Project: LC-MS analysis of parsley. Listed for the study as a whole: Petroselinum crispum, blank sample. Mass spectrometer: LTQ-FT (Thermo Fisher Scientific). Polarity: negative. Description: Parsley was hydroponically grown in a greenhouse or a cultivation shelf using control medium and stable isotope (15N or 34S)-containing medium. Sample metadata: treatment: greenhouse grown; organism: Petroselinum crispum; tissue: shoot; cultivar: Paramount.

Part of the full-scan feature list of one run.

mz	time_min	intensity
757.2570	42.71	3.9e4
526.2228	42.71	3.4e4
613.9276	42.71	3.3e4
805.3146	42.71	3.3e4
629.1922	42.71	2.3e4
1025.3154	42.71	2.3e4
1031.2132	42.71	2.2e4
843.2936	42.74	3.9e4
581.6138	42.74	3.2e4
861.2104	42.74	3.1e4
841.2051	42.74	2.8e4
721.2933	42.74	2.8e4
650.0368	42.74	2.7e4
480.4704	42.74	2.7e4
1167.3084	42.74	2.5e4
704.1050	42.74	2.1e4
891.2578	42.74	2.1e4
857.2731	42.78	8.7e4
783.3119	42.78	6.5e4
531.1728	42.78	5.1e4
515.1414	42.78	5.1e4
581.6226	42.78	4.9e4
526.2349	42.78	4.7e4
650.0511	42.78	4.3e4
779.3135	42.78	4.0e4
613.9370	42.78	3.9e4
949.2987	42.78	3.5e4
480.4759	42.78	3.4e4
690.6771	42.78	3.1e4
552.5415	42.78	2.9e4
736.7213	42.78	2.9e4
427.1979	42.78	2.5e4
850.0626	42.78	2.2e4
859.3620	42.78	2.1e4
409.2958	42.78	2.1e4
442.0384	42.78	2.0e4
457.2116	42.82	8.4e4
883.2884	42.82	6.1e4
965.2584	42.82	5.0e4
871.2517	42.82	4.5e4
